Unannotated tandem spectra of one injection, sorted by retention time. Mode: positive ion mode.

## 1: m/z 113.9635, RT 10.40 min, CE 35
55.891	100
105.012	79

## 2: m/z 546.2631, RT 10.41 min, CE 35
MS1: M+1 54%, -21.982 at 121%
546.264	100
173.457	93
173.468	20
121.427	14
345.646	13
203.743	12
154.345	12
131.200	11
251.193	11
203.247	10
75.460	10

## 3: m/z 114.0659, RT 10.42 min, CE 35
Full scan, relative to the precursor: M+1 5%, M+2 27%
114.066	100
61.989	17

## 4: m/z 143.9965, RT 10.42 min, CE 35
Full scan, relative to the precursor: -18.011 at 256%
98.096	100
98.951	53
105.106	51
71.979	49
54.977	44

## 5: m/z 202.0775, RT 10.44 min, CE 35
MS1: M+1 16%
202.077	100
102.091	9
119.833	4
145.877	3
104.973	3

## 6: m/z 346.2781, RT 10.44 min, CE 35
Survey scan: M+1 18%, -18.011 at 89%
93.036	100
304.230	95
75.026	62
117.073	34
143.078	16
242.815	16
132.946	15
302.123	15
255.279	15
258.317	14
252.946	14

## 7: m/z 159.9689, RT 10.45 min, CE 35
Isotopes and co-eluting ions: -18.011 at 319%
92.052	100
93.036	66
75.026	48
102.896	44
136.139	43

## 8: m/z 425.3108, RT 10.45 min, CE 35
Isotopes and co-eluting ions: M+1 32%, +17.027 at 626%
248.995	100
164.073	99
99.851	96
132.905	80
220.933	76
101.995	71
268.148	67

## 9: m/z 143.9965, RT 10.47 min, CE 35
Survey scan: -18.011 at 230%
98.096	100
116.972	90
84.080	71
67.082	59

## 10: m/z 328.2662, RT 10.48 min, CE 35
93.036	100
98.984	54
75.026	47
304.230	32
117.073	25
182.889	20
101.946	19
209.268	19
106.059	17
88.124	16
63.989	15

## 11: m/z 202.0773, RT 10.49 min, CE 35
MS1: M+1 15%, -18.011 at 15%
202.077	100
173.459	19
80.274	3
118.298	3
83.589	3
72.385	3
53.323	3
96.664	3
62.677	3
54.429	3

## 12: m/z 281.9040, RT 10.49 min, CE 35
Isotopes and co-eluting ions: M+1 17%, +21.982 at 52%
90.976	100
69.971	55
115.911	50

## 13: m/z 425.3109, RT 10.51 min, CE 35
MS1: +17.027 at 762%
97.022	100
418.421	96
168.029	94
215.881	87

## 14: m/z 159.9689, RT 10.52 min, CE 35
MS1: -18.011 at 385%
93.036	100
92.052	83
71.949	45
83.996	44
154.066	43

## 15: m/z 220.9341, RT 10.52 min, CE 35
90.976	100
173.460	49
116.756	26
88.499	24
164.318	23
74.167	23
77.118	23
63.924	22
108.075	21
93.790	21
121.651	20
101.515	18

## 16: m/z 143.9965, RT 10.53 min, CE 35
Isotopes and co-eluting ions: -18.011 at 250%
98.096	100
116.972	78
125.978	54

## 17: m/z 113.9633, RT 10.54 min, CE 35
63.043	100
79.939	97
54.050	94

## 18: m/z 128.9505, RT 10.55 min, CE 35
84.081	100
115.045	95
92.044	93
103.015	81

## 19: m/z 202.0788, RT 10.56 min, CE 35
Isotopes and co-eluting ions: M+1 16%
202.077	100
173.456	9
173.465	6
101.312	4
83.675	4
79.338	3
60.057	3
63.601	3

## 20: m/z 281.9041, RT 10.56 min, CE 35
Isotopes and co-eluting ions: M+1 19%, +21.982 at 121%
90.976	100
87.044	46
173.129	40
82.886	39
174.069	38
72.040	38
56.939	37
225.740	37
129.970	35

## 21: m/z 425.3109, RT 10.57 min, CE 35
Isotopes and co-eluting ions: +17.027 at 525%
173.463	100
147.365	99
147.356	87
220.934	76
147.374	72
90.976	57
69.263	54
147.383	50
77.769	48
147.345	45
201.888	45
147.337	45
69.368	44
221.634	42
71.120	41
67.533	41
153.586	41

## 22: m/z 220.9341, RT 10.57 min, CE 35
90.976	100
185.036	33
211.071	31
80.988	29
63.057	27
66.930	27

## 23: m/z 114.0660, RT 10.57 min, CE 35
114.066	100
73.007	20
62.943	18

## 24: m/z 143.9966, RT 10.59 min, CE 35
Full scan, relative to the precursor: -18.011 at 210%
98.096	100
71.978	40
84.873	36
95.064	35
64.028	32
70.065	32
65.006	32

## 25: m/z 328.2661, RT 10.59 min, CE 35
93.036	100
98.984	86
117.073	60
75.026	54
89.059	30
101.959	23
147.932	21
262.846	19
133.087	19
73.974	19
146.170	18

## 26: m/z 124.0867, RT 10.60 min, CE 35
124.087	100
66.063	57
58.063	54
69.008	49

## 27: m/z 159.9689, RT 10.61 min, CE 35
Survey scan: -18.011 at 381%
93.036	100
125.867	57
92.052	55
59.924	50
103.001	50
82.020	49
120.969	47
75.944	46
124.022	44
66.936	41

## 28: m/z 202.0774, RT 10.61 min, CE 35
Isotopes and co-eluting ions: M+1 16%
202.077	100
173.463	14
173.454	5
71.944	4
72.200	4
128.811	3
71.279	3
66.934	3
107.637	3
121.454	3
55.165	3
62.110	3

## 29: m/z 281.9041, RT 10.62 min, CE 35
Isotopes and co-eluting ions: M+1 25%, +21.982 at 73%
120.970	100
60.024	95
74.109	91
110.931	80
112.858	79

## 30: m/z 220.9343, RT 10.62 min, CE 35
173.463	100
90.976	82
63.898	19
148.446	18
109.465	18
104.743	18
111.427	17
187.617	17
64.449	15

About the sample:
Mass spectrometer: Obitrap ID-X Tribrid
Run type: pooled QC
Method: HILIC, positive ESI, metabolomics
Sample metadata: material: Bone
Study: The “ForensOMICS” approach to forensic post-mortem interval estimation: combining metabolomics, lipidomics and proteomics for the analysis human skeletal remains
